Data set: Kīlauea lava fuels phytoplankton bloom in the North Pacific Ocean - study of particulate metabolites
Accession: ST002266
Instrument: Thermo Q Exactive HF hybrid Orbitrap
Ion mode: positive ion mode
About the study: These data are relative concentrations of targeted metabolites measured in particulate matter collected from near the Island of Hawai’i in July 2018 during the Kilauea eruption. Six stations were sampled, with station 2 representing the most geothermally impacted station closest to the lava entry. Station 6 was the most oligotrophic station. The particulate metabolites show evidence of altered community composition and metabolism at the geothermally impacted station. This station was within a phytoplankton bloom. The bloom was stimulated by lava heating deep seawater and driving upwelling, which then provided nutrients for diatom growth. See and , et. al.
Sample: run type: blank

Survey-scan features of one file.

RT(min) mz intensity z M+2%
1.71 120.0238 1.3e6 - -
1.80 120.0238 1.3e6 - -
1.80 130.1592 1.6e7 1 -
1.80 131.1625 1.4e6 1 -
1.94 208.1161 1.2e6 1 2
1.94 191.0895 1.1e6 1 -
2.06 149.0234 1.1e6 1 -
2.10 344.2280 4.6e6 1 2
2.10 327.2015 8.6e5 1 -
2.15 120.0238 1.3e6 - -
2.20 227.1754 2.4e6 1 -
2.34 158.0029 1.1e6 - -
2.36 148.1057 1.2e8 1 1
2.36 165.1324 2.2e7 1 -
2.36 149.1092 1.3e7 1 -
2.36 166.1358 2.4e6 1 -
2.36 147.0996 8.7e6 - -
2.36 164.1262 1.4e6 - -
2.36 130.0081 6.9e5 - -
2.48 158.0029 1.1e6 - -
2.79 388.2542 2.4e6 1 2
3.08 196.0907 7.2e5 - -
3.43 158.0029 1.1e6 - -
3.49 158.0029 1.1e6 - -
3.57 199.9880 9.0e5 - -
3.62 199.9880 8.8e5 - -
3.65 432.2807 1.9e6 1 -
3.70 199.9880 8.7e5 - -
3.74 217.1071 8.7e5 1 -
3.79 199.9880 9.0e5 - -
3.87 194.1177 1.2e6 - -
3.89 199.9880 9.6e5 - -
3.93 170.1176 2.3e6 1 -
3.93 188.1282 1.6e6 1 -
3.93 142.1227 8.8e5 1 -
3.94 233.1860 8.9e5 1 -
3.99 199.9880 9.9e5 - -
4.05 120.0238 7.5e5 - -
4.11 158.0029 1.1e6 - -
4.15 476.3070 1.8e6 1 4
4.15 199.9880 9.7e5 - -
4.20 120.0238 7.2e5 - -
4.23 199.9880 1.1e6 - -
4.26 383.1531 3.6e6 1 3
4.29 158.0029 1.1e6 - -
4.29 199.9879 9.8e5 - -
4.34 199.9880 1.0e6 - -
4.51 520.3332 1.1e6 1 4
4.55 199.9880 1.1e6 - -
4.61 340.2596 7.4e5 1 -
4.76 199.9880 1.1e6 - -
4.79 564.3595 7.7e5 1 5
4.82 111.0206 7.3e5 - -
4.85 199.9880 1.1e6 - -
4.96 134.0903 1.7e6 1 -
4.96 135.0966 1.2e6 1 -
4.96 171.5679 9.6e5 2 -
4.96 182.1055 7.5e5 1 -
4.97 181.1019 6.9e6 1 1
4.97 151.0547 1.0e6 2 -
4.97 133.0841 9.5e5 - -
4.97 180.0958 8.5e5 - -
5.53 199.9880 1.1e6 - -
5.68 143.0396 2.8e6 - -
5.70 453.3438 7.1e5 1 3
5.99 453.3439 1.1e6 1 3
6.38 198.1490 9.7e5 1 -
6.52 200.1466 1.6e6 - -
6.72 97.9918 4.0e6 - -
6.86 167.0128 9.8e6 - -
6.86 199.0295 8.3e5 - -
7.11 199.9880 1.0e6 - -
7.20 199.9880 9.8e5 - -
7.24 212.1647 1.1e6 1 -
7.24 230.1752 7.8e5 1 -
7.39 199.9880 9.7e5 - -
7.62 154.9902 5.8e6 - -
7.68 246.2429 2.4e6 1 -
7.76 171.0345 7.7e5 - -
7.76 188.0618 2.2e6 2 -
7.93 255.1592 7.3e5 1 -
7.97 226.1801 6.0e6 1 -
7.97 244.1908 5.0e6 1 1
8.24 182.1361 1.1e6 - -
8.47 228.1959 1.0e6 1 -
8.70 199.9880 8.6e5 - -
8.88 274.2741 9.3e5 1 -
8.99 314.1851 1.1e6 1 -
9.06 274.2738 6.4e7 1 1
9.06 208.0394 3.4e6 1 -
9.06 145.0352 2.0e6 - -
9.08 111.0395 4.9e6 - -
9.10 230.2479 2.4e6 1 1
9.16 102.0342 2.3e7 - -
9.25 290.2690 9.5e5 1 -
9.31 102.5359 2.1e6 - -
9.37 272.2585 8.5e5 1 -
9.50 288.2898 1.4e6 1 1
9.54 139.0179 1.1e7 - -
9.60 415.2116 1.6e6 1 3
